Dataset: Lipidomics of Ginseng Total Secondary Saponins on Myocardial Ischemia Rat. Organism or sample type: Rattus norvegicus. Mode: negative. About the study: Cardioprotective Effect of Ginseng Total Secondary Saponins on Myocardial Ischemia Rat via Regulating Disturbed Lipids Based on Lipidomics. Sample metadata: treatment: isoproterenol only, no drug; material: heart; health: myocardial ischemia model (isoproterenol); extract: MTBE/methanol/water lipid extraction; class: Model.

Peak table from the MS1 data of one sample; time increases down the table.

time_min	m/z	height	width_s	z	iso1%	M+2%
12.70	830.945	5.0e3	4	-	-	-
12.70	830.246	4.7e3	4	-	-	-
12.70	830.220	4.1e3	6	-	-	-
12.70	830.073	3.4e3	5	-	-	-
12.72	777.612	1.4e4	6	-	-	-
12.72	830.295	6.4e3	5	2	154	-
12.72	831.784	5.1e3	6	-	-	-
12.72	830.106	4.8e3	5	-	-	-
12.74	830.162	4.0e3	5	-	-	-
12.75	814.560	8.9e3	8	-	-	-
12.77	908.601	1.2e4	5	-	-	-
12.77	766.883	5.5e3	6	2	76	-
12.79	767.575	1.5e4	6	-	-	-
12.79	766.769	7.4e3	5	-	-	-
12.79	766.783	7.0e3	4	-	-	-
12.79	766.183	6.7e3	5	-	-	-
12.79	766.295	6.3e3	7	-	-	-
12.79	768.520	5.9e3	9	-	-	-
12.79	829.533	5.7e3	5	-	-	-
12.79	767.427	5.5e3	5	-	-	-
12.79	766.211	5.4e3	7	-	-	-
12.79	766.237	5.2e3	6	-	-	-
12.79	766.903	5.1e3	6	-	-	-
12.80	766.258	8.2e3	7	2	84	-
12.80	766.846	6.4e3	7	-	-	-
12.80	767.418	4.9e3	6	-	-	-
12.80	767.704	3.9e3	5	-	-	-
12.80	767.101	3.5e3	5	3	204	-
12.82	866.627	9.4e3	8	-	-	-
12.85	793.594	3.3e3	8	-	-	-
12.87	866.591	6.5e3	4	-	-	-
12.87	805.532	5.4e3	6	-	-	-
12.87	858.585	3.7e3	11	-	-	-
12.88	415.295	1.1e4	5	-	-	-
12.88	836.543	8.8e3	4	-	-	-
12.88	840.575	6.7e3	5	-	-	-
12.88	826.499	6.7e3	7	-	-	-
12.88	829.579	5.8e3	5	-	-	-
12.90	827.563	1.0e4	6	-	-	-
12.91	757.557	1.3e4	10	-	-	-
12.93	832.857	7.3e3	4	-	-	-
12.93	832.334	5.8e3	8	2	106	-
12.93	832.835	5.6e3	4	-	-	-
12.95	822.577	1.5e4	6	1	52	-
12.95	916.568	6.3e3	6	-	-	-
12.95	833.426	4.2e3	6	3	78	-
12.95	832.310	4.0e3	6	2	111	-
12.95	832.208	3.6e3	7	-	-	-
12.96	795.558	1.2e4	12	-	-	-
12.96	743.605	8.4e3	6	-	-	-
12.96	832.384	7.7e3	5	3	120	-
12.96	832.187	3.5e3	7	-	-	-
12.96	832.910	3.4e3	6	-	-	-
12.96	832.971	3.3e3	8	2	105	-
12.96	832.946	3.3e3	6	-	-	-
12.98	988.693	1.5e4	5	1	67	-
12.98	849.596	9.2e3	9	-	-	-
12.98	832.324	4.8e3	4	2	96	-
12.98	832.170	3.7e3	7	-	-	-
12.99	926.609	7.3e3	7	-	-	-
12.99	832.366	5.1e3	9	-	-	-
12.99	1185.784	3.4e3	13	-	-	-
13.01	898.634	1.1e4	6	-	-	-
13.03	842.590	1.5e4	5	-	-	-
13.03	707.526	8.8e3	4	-	-	-
13.03	923.504	5.4e3	14	-	-	-
13.04	868.605	6.1e3	8	-	-	-
13.06	803.562	9.9e3	16	-	-	-
13.06	828.515	6.4e3	7	-	-	-
13.06	878.590	5.1e3	33	-	-	-
13.06	653.546	5.1e3	7	-	-	-
13.06	767.606	4.9e3	7	-	-	-
13.06	859.653	4.0e3	5	-	-	-
13.07	858.678	9.6e3	4	-	-	-
13.07	880.528	8.9e3	7	-	-	-
13.07	778.559	6.8e3	22	-	-	-
13.07	865.502	5.7e3	18	-	-	-
13.07	831.663	5.3e3	6	-	-	-
13.07	754.575	4.5e3	4	-	-	-
13.07	829.530	3.9e3	6	-	-	-
13.09	808.584	1.2e4	11	1	42	-
13.09	592.867	7.2e3	8	-	-	-
13.11	838.557	1.1e4	6	1	58	-
13.11	807.548	3.1e3	7	-	-	-
13.12	1002.709	1.4e4	6	1	70	-
13.12	872.637	1.3e4	6	1	41	-
13.12	860.594	4.8e3	9	-	-	-
13.12	860.540	4.1e3	8	-	-	-
13.14	848.577	8.6e3	5	1	51	-
13.14	408.821	7.7e3	4	-	-	-
13.14	811.529	4.2e3	12	-	-	-
13.14	766.499	2.5e3	9	-	-	-
13.16	850.559	4.8e3	15	-	-	-
13.17	834.525	1.5e4	12	-	-	-
13.17	421.829	1.4e4	5	2	45	-
13.17	1186.688	1.3e4	8	-	-	-
13.17	708.613	1.0e4	4	1	37	-
13.17	656.582	9.6e3	4	-	-	-
13.17	737.556	8.1e3	5	1	56	-
13.17	833.631	5.2e3	4	-	-	-
13.17	902.513	4.1e3	6	-	-	-
13.17	870.547	4.0e3	8	-	-	-
13.17	872.561	3.2e3	8	-	-	-
13.19	872.617	1.3e4	5	1	43	-
13.19	846.600	1.0e4	7	1	35	-
13.19	898.577	7.6e3	12	1	56	-
13.19	847.653	7.2e3	5	-	-	-
13.19	1103.733	6.8e3	7	-	-	-
13.19	979.634	6.1e3	5	-	-	-
13.19	740.522	5.7e3	24	-	-	-
13.19	715.551	5.6e3	4	-	-	-
13.19	747.516	3.8e3	10	-	-	-
13.21	679.506	1.4e4	5	-	-	-
13.21	885.548	1.2e4	20	1	54	-
13.21	873.669	7.9e3	4	-	-	-
13.21	706.526	6.7e3	6	-	-	-
13.21	858.525	6.0e3	10	-	-	-
13.21	922.578	4.1e3	10	-	-	-
13.21	1185.577	2.8e3	13	-	-	-
13.21	640.543	2.8e3	4	-	-	-
13.22	944.703	1.4e4	4	-	-	-
13.22	1199.749	1.4e4	7	-	-	-
13.22	902.609	9.9e3	4	-	-	-
13.22	1084.712	8.1e3	4	-	-	-
13.22	704.559	7.6e3	6	-	-	-
13.22	656.514	5.5e3	5	-	-	-
13.24	639.520	1.4e4	7	1	59	-
13.24	928.624	1.1e4	5	1	55	-
13.24	738.506	5.5e3	18	1	50	-
13.25	1079.732	9.9e3	4	1	67	-
13.25	1187.702	7.7e3	14	-	-	-
13.25	1161.733	6.4e3	12	-	-	-
13.25	756.590	6.1e3	4	-	-	-
13.25	714.507	4.8e3	12	-	-	-
13.27	797.653	1.1e4	6	-	-	-
13.27	858.717	5.4e3	10	-	-	-
13.27	863.684	5.2e3	6	-	-	-
13.27	747.565	3.4e3	5	-	-	-
13.27	858.009	2.3e3	6	-	-	-
13.29	941.635	1.4e4	8	1	53	-
13.29	821.630	1.2e4	8	-	-	-
13.29	415.834	1.0e4	6	-	-	-
13.29	870.622	9.2e3	10	-	-	-
13.29	858.644	6.9e3	8	-	-	-
13.29	857.327	3.5e3	6	-	-	-
13.29	858.536	3.4e3	8	-	-	-
13.29	857.368	2.3e3	5	2	144	-
13.30	967.634	1.5e4	8	-	-	-
13.30	915.619	1.5e4	5	-	-	-
13.30	771.638	1.2e4	6	1	43	-
13.30	857.454	3.6e3	4	3	122	-
13.30	858.798	3.0e3	8	-	-	-
13.30	858.490	2.6e3	7	-	-	-
13.32	847.645	1.4e4	9	-	-	-
13.32	915.636	4.5e3	5	-	-	-
13.32	857.964	3.1e3	4	-	-	-
13.32	831.375	2.6e3	10	3	231	-
13.32	831.458	2.2e3	7	-	-	-
13.32	858.547	2.0e3	6	-	-	-
13.34	677.582	1.3e4	7	1	45	-
13.34	628.543	1.2e4	5	-	-	-
13.34	994.652	1.0e4	10	1	45	-
13.34	849.638	4.6e3	12	-	-	-
13.34	1188.702	4.0e3	30	-	-	-
13.35	655.562	1.4e4	8	-	-	-
13.35	840.573	4.7e3	5	-	-	-
13.35	867.592	2.6e3	6	-	-	-
13.35	1187.679	2.5e3	9	-	-	-
13.35	834.610	2.4e3	9	-	-	-
13.37	743.606	9.5e3	5	-	-	-
13.37	758.590	9.4e3	6	-	-	-
13.37	817.643	3.0e3	5	-	-	-
13.37	716.523	2.4e3	14	-	-	-
13.39	732.575	1.1e4	5	1	41	-
13.39	1036.751	6.1e3	7	-	-	-
13.39	1072.713	5.9e3	4	-	-	-
13.39	804.631	3.6e3	7	-	-	-
13.39	716.599	3.0e3	4	-	-	-
13.39	829.578	2.5e3	13	-	-	-
13.40	769.622	1.2e4	7	-	-	-
13.40	656.556	5.8e3	5	-	-	-
13.40	866.587	4.3e3	7	-	-	-
13.40	874.649	4.0e3	4	-	-	-
13.40	870.547	3.2e3	12	-	-	-
13.40	865.487	2.0e3	10	-	-	-
13.42	761.573	7.2e3	4	-	-	-
13.42	828.552	6.8e3	16	-	-	-
13.42	820.642	5.6e3	5	-	-	-
13.42	858.657	5.2e3	5	-	-	-
13.42	902.513	2.6e3	14	-	-	-
13.44	877.700	1.1e4	6	1	54	-
13.44	1031.730	7.6e3	5	1	60	-
13.44	875.596	3.7e3	21	-	-	-
13.45	640.588	1.5e4	6	1	40	-
13.45	900.667	9.8e3	5	-	-	-
13.45	1049.636	6.5e3	6	-	-	-
13.45	858.621	6.3e3	7	-	-	-
13.45	852.575	3.8e3	11	-	-	-
13.45	435.845	3.2e3	4	-	-	-
13.45	872.564	2.6e3	11	-	-	-
13.47	929.635	1.4e4	6	1	44	-
13.47	785.654	1.0e4	4	-	-	-
13.47	903.633	1.0e4	6	-	-	-
13.47	422.842	8.8e3	4	2	40	-
13.47	693.622	6.4e3	4	-	-	-
13.47	884.683	5.2e3	6	1	85	-
13.47	1081.747	4.0e3	4	-	-	-
13.49	939.677	1.2e4	7	1	66	-
13.49	874.631	9.9e3	5	1	78	-
13.49	997.623	6.4e3	6	-	-	-
13.49	922.578	4.7e3	18	-	-	-
13.49	940.644	2.7e3	11	-	-	-
13.51	710.629	1.3e4	7	1	67	-
13.51	684.614	9.8e3	7	1	42	-
13.51	836.616	8.0e3	6	1	56	-
13.51	606.582	6.6e3	5	-	-	-
13.51	930.655	5.6e3	9	-	-	-
13.51	762.508	3.6e3	24	-	-	-
13.51	1050.641	3.5e3	6	-	-	-
13.51	855.575	2.5e3	9	-	-	-
13.51	638.609	2.4e3	6	-	-	-
13.51	739.510	2.1e3	9	-	-	-
13.51	878.515	1.7e3	8	-	-	-
13.51	846.551	1.3e3	6	-	-	-
13.52	875.685	9.1e3	6	-	-	-
13.52	779.598	7.3e3	5	-	-	-
13.52	668.551	7.0e3	5	-	-	-
13.52	733.542	3.1e3	11	-	-	-
13.52	679.574	2.7e3	5	-	-	-
13.52	779.563	2.4e3	10	-	-	-
13.54	938.685	1.4e4	6	1	53	-
13.54	862.652	1.1e4	6	1	51	-
13.54	684.546	1.0e4	5	-	-	-
13.54	746.591	9.6e3	6	1	55	-
13.54	695.563	9.1e3	5	1	33	-
13.54	708.614	8.0e3	6	-	-	-
13.54	705.603	3.6e3	6	-	-	-
13.54	686.589	2.5e3	3	-	-	-
13.54	1189.720	2.4e3	15	1	80	-
13.54	705.510	2.0e3	8	-	-	-
13.54	792.542	2.0e3	13	-	-	-
13.54	747.517	2.0e3	6	-	-	-
13.56	972.735	9.6e3	6	-	-	-
13.56	667.551	7.4e3	5	-	-	-
13.56	757.622	7.0e3	6	-	-	-
13.56	758.606	5.7e3	4	-	-	-
13.56	1008.712	4.4e3	4	-	-	-
13.56	732.590	3.4e3	5	-	-	-
13.56	956.657	3.4e3	5	-	-	-
13.56	849.469	1.9e3	16	-	-	-
13.56	804.632	1.6e3	16	-	-	-
13.57	812.616	5.1e3	7	-	-	-
13.57	728.640	3.4e3	4	-	-	-
13.59	847.693	8.9e3	5	1	53	-
13.59	593.355	2.7e3	8	-	-	-
13.59	742.497	2.7e3	15	-	-	-
13.59	741.527	2.4e3	13	-	-	-
13.61	872.638	1.4e4	6	1	36	-
13.61	872.681	1.4e4	4	1	54	-
13.61	949.671	7.1e3	83	1	61	-
13.61	940.701	5.4e3	5	-	-	-
13.61	876.648	4.4e3	8	-	-	-
13.63	1063.654	9.7e3	9	1	50	-
13.63	1011.641	7.7e3	8	1	64	-
13.63	953.693	5.8e3	6	-	-	-
13.63	762.515	3.6e3	25	-	-	-
13.63	859.187	2.4e3	7	3	244	-
13.63	860.900	1.9e3	4	-	-	-
13.65	898.702	1.2e4	7	1	46	-
13.65	799.669	1.1e4	8	1	68	-
13.65	463.839	8.9e3	6	2	45	-
13.65	944.672	5.7e3	10	1	54	-
13.65	860.784	4.9e3	5	-	-	-
13.65	859.482	4.8e3	5	3	122	-
13.65	877.652	4.2e3	4	-	-	-
13.65	985.638	4.2e3	10	-	-	-
13.65	860.795	4.0e3	6	-	-	-
13.65	860.839	3.8e3	4	-	-	-
13.65	860.812	3.6e3	6	-	-	-
13.65	859.438	3.6e3	6	3	249	-
13.65	859.422	3.3e3	6	2	93	-
13.65	859.401	3.3e3	7	2	106	-
13.65	859.309	3.0e3	4	-	-	-
13.65	860.892	2.9e3	5	-	-	-
13.65	859.918	2.9e3	5	-	-	-
13.65	859.384	2.9e3	4	2	125	-
13.65	859.937	2.9e3	6	-	-	-
13.65	859.338	2.8e3	5	2	162	-
13.65	860.831	2.7e3	6	-	-	-
13.65	859.972	2.7e3	4	1	71	-
13.65	865.503	2.4e3	21	-	-	-
13.65	860.006	2.4e3	5	2	70	-
13.65	859.285	2.3e3	5	1	73	-
13.65	859.350	2.1e3	7	1	74	-
13.65	860.239	2.0e3	5	3	138	-
13.65	859.269	1.9e3	5	-	-	-
13.65	859.218	1.8e3	5	-	-	-
13.65	859.259	1.8e3	6	-	-	-
13.65	859.022	1.7e3	4	3	204	-
13.65	859.206	1.7e3	4	-	-	-
13.65	430.338	1.3e3	5	-	-	-
13.66	917.649	1.1e4	6	1	66	-
13.66	693.590	6.2e3	4	-	-	-
13.66	859.989	3.2e3	3	1	67	-
13.66	859.374	2.5e3	9	2	165	-
13.66	860.531	2.2e3	5	3	139	-
13.66	859.393	2.2e3	5	2	162	-
13.66	859.955	2.2e3	8	1	83	-
13.66	861.012	1.9e3	7	-	-	-
13.66	860.485	1.6e3	4	3	210	-
13.66	861.262	1.3e3	4	2	97	-
13.68	736.646	1.0e4	8	1	55	-
13.68	656.575	9.0e3	6	1	51	-
13.68	1007.732	8.3e3	5	1	63	-
13.68	710.630	6.5e3	6	-	-	-
13.68	698.630	4.1e3	8	-	-	-
13.68	851.563	1.6e3	10	-	-	-
13.68	859.119	1.4e3	5	3	210	-
13.70	734.591	1.5e4	6	1	47	-
13.70	1032.757	9.2e3	6	1	37	-
13.70	924.675	9.1e3	5	1	54	-
13.70	1033.745	6.3e3	5	-	-	-
13.70	810.683	4.0e3	6	-	-	-
13.70	876.663	2.8e3	5	-	-	-
13.70	966.691	2.3e3	10	-	-	-
13.71	718.615	1.1e4	7	1	43	-
13.71	1025.254	1.0e4	4	1	86	55
13.71	647.617	9.8e3	9	-	-	-
13.71	868.605	3.6e3	5	-	-	-
13.73	771.638	1.5e4	6	1	54	-
13.73	826.633	1.5e4	7	1	56	-
13.73	700.605	5.6e3	8	-	-	-
13.73	894.620	4.0e3	8	-	-	-
13.73	902.684	3.9e3	6	-	-	-
13.73	725.508	3.3e3	28	-	-	-
13.73	940.797	2.9e3	7	-	-	-
13.73	761.667	2.8e3	4	-	-	-
13.73	774.527	2.5e3	7	-	-	-
13.73	705.596	2.3e3	10	-	-	-
13.73	861.551	2.2e3	29	-	-	-
13.75	739.511	2.1e3	14	-	-	-
13.75	741.527	1.7e3	7	-	-	-
13.77	695.638	1.1e4	5	-	-	-
13.77	839.625	3.6e3	6	-	-	-
13.77	747.566	2.4e3	62	-	-	-
13.77	779.562	2.3e3	9	-	-	-
13.79	668.619	1.4e4	5	1	40	-
13.79	940.646	3.0e3	16	-	-	-
13.80	957.669	3.3e3	5	-	-	-
13.80	738.661	2.7e3	5	-	-	-
13.80	875.598	2.6e3	5	-	-	-
13.80	1077.670	2.2e3	8	-	-	-
13.80	775.596	1.8e3	17	-	-	-
13.80	864.649	1.7e3	5	-	-	-
13.82	712.646	1.5e4	8	1	44	15
13.82	1009.682	8.0e3	8	1	57	-
13.82	436.853	4.7e3	8	-	-	-
13.82	890.697	3.5e3	4	-	-	-
13.82	863.678	3.3e3	5	1	86	-
13.82	925.663	2.0e3	10	-	-	-
13.84	763.603	3.4e3	4	-	-	-
13.84	792.494	1.9e3	17	-	-	-
13.84	738.595	9.3e2	8	-	-	-
13.86	741.496	1.4e4	18	-	-	-
13.86	634.615	1.2e4	7	1	45	-
13.86	713.573	7.2e3	7	1	45	-
13.86	696.606	5.1e3	7	-	-	-
13.86	710.630	4.1e3	7	-	-	-
13.86	724.646	3.6e3	5	-	-	-
13.86	923.507	3.3e3	17	-	-	-
13.86	764.607	3.2e3	5	-	-	-
13.86	671.563	3.1e3	5	-	-	-
13.86	1033.749	3.0e3	5	-	-	-
13.86	660.630	2.8e3	8	-	-	-
13.86	734.611	2.4e3	4	-	-	-
13.86	745.559	2.4e3	11	-	-	-
13.86	876.601	1.5e3	14	-	-	-
13.86	788.523	9.4e2	11	-	-	-
13.86	681.550	7.5e2	7	-	-	-
13.88	814.633	6.5e3	7	1	52	-
13.88	870.704	6.5e3	5	1	46	-
13.88	739.589	5.6e3	9	1	54	-
13.88	1028.770	5.4e3	5	1	65	-
13.88	745.647	5.0e3	7	1	43	-
13.88	723.625	4.7e3	7	1	61	-
13.88	774.623	4.3e3	7	-	-	-
13.88	878.592	3.2e3	15	-	-	-
13.88	878.665	2.1e3	5	-	-	-
13.88	811.530	1.8e3	24	-	-	-
13.89	890.685	1.1e4	7	1	59	-
13.89	791.621	4.0e3	4	-	-	-
13.89	1059.764	3.6e3	5	-	-	-
13.89	984.689	2.0e3	8	-	-	-
13.89	680.667	1.5e3	7	-	-	-
13.89	666.641	1.4e3	15	-	-	-
13.91	916.702	1.3e4	8	1	49	-
13.91	828.578	4.3e3	42	-	-	-
13.91	765.605	4.1e3	8	1	29	-
13.91	983.734	3.3e3	4	-	-	-
13.91	958.673	2.5e3	8	-	-	-
